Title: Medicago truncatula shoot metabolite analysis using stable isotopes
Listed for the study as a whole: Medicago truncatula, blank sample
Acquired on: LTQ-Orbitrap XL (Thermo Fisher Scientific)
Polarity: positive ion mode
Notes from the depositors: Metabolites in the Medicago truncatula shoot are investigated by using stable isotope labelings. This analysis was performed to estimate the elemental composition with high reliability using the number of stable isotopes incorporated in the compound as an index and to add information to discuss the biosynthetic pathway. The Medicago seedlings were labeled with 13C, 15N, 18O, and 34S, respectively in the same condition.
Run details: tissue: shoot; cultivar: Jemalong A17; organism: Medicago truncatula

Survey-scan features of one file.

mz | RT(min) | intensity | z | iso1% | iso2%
445.258 | 23.22 | 1.7e5 | - | - | -
415.220 | 23.22 | 1.7e5 | - | - | -
422.182 | 23.22 | 1.6e5 | - | - | -
423.185 | 23.22 | 1.4e5 | - | - | -
446.261 | 23.22 | 1.4e5 | - | - | -
421.178 | 23.22 | 1.3e5 | - | - | -
397.190 | 23.22 | 1.3e5 | - | - | -
306.192 | 23.30 | 2.2e5 | 1 | 14 | -
255.097 | 23.34 | 4.0e5 | - | - | -
253.090 | 23.34 | 3.5e5 | - | - | -
254.094 | 23.34 | 3.4e5 | - | - | -
261.117 | 23.34 | 3.1e5 | - | - | -
262.121 | 23.34 | 3.0e5 | - | - | -
263.124 | 23.34 | 2.3e5 | - | - | -
260.114 | 23.34 | 2.1e5 | - | - | -
252.087 | 23.34 | 1.7e5 | - | - | -
419.242 | 23.40 | 6.9e5 | - | - | -
357.177 | 23.40 | 6.4e5 | - | - | -
389.204 | 23.40 | 6.0e5 | - | - | -
421.249 | 23.40 | 6.0e5 | 1 | 7 | -
356.173 | 23.40 | 5.1e5 | - | - | -
373.181 | 23.40 | 4.7e5 | - | - | -
358.180 | 23.40 | 4.7e5 | - | - | -
239.077 | 23.40 | 4.2e5 | - | - | -
395.163 | 23.40 | 4.1e5 | - | - | -
238.074 | 23.40 | 3.6e5 | - | - | -
418.238 | 23.40 | 3.3e5 | - | - | -
207.071 | 23.40 | 2.8e5 | - | - | -
240.080 | 23.40 | 2.7e5 | - | - | -
355.170 | 23.40 | 2.7e5 | - | - | -
339.166 | 23.40 | 2.3e5 | - | - | -
206.569 | 23.40 | 2.3e5 | - | - | -
207.572 | 23.40 | 2.1e5 | - | - | -
388.201 | 23.40 | 1.8e5 | - | - | -
338.163 | 23.40 | 1.8e5 | - | - | -
372.177 | 23.40 | 1.7e5 | - | - | -
394.159 | 23.40 | 1.6e5 | - | - | -
340.169 | 23.40 | 1.5e5 | - | - | -
419.287 | 23.40 | 1.5e5 | - | - | -
417.235 | 23.40 | 1.4e5 | - | - | -
354.167 | 23.40 | 1.2e5 | - | - | -
420.291 | 23.43 | 2.6e5 | - | - | -
379.151 | 23.43 | 1.9e5 | - | - | -
237.070 | 23.43 | 1.8e5 | - | - | -
402.215 | 23.47 | 1.8e5 | - | - | -
403.219 | 23.47 | 1.6e5 | - | - | -
401.211 | 23.47 | 1.6e5 | - | - | -
400.208 | 23.47 | 1.2e5 | - | - | -
542.215 | 23.52 | 3.3e5 | - | - | -
543.218 | 23.52 | 2.2e5 | 1 | 57 | -
564.288 | 23.52 | 1.3e5 | - | - | -
396.187 | 23.55 | 5.9e5 | - | - | -
442.248 | 23.55 | 4.7e5 | - | - | -
219.577 | 23.55 | 4.0e5 | - | - | -
220.079 | 23.55 | 3.9e5 | - | - | -
412.210 | 23.55 | 3.6e5 | - | - | -
383.193 | 23.55 | 3.4e5 | - | - | -
382.189 | 23.55 | 3.4e5 | - | - | -
816.419 | 23.55 | 3.2e5 | - | - | -
817.423 | 23.55 | 3.2e5 | - | - | -
127.112 | 23.55 | 3.1e5 | - | - | -
815.416 | 23.55 | 2.8e5 | - | - | -
395.183 | 23.55 | 2.8e5 | - | - | -
818.426 | 23.55 | 2.7e5 | 1 | 60 | -
219.075 | 23.55 | 2.7e5 | - | - | -
441.244 | 23.55 | 2.5e5 | - | - | -
381.186 | 23.55 | 2.5e5 | - | - | -
109.101 | 23.55 | 2.5e5 | - | - | -
220.580 | 23.55 | 2.3e5 | - | - | -
384.196 | 23.55 | 2.1e5 | - | - | -
814.412 | 23.55 | 1.8e5 | - | - | -
380.183 | 23.55 | 1.7e5 | - | - | -
411.206 | 23.55 | 1.7e5 | - | - | -
218.574 | 23.55 | 1.7e5 | - | - | -
799.393 | 23.55 | 1.6e5 | - | - | -
800.396 | 23.55 | 1.6e5 | - | - | -
394.180 | 23.55 | 1.5e5 | - | - | -
798.389 | 23.55 | 1.5e5 | - | - | -
813.409 | 23.55 | 1.4e5 | - | - | -
438.147 | 23.55 | 1.4e5 | - | - | -
440.241 | 23.55 | 1.3e5 | - | - | -
801.399 | 23.55 | 1.3e5 | - | - | -
439.150 | 23.55 | 1.3e5 | - | - | -
822.378 | 23.55 | 1.3e5 | 1 | 64 | 42
820.372 | 23.55 | 1.2e5 | - | - | -
497.263 | 23.57 | 1.5e5 | - | - | -
496.260 | 23.57 | 1.3e5 | - | - | -
477.292 | 23.60 | 5.2e5 | - | - | -
481.306 | 23.60 | 5.0e5 | - | - | -
496.325 | 23.60 | 4.3e5 | - | - | -
161.154 | 23.60 | 4.1e5 | - | - | -
423.236 | 23.60 | 4.0e5 | - | - | -
497.329 | 23.60 | 3.8e5 | - | - | -
422.232 | 23.60 | 3.5e5 | - | - | -
424.239 | 23.60 | 3.4e5 | - | - | -
495.322 | 23.60 | 3.4e5 | - | - | -
489.247 | 23.60 | 2.9e5 | - | - | -
488.244 | 23.60 | 2.9e5 | - | - | -
490.251 | 23.60 | 2.6e5 | - | - | -
476.289 | 23.60 | 2.5e5 | - | - | -
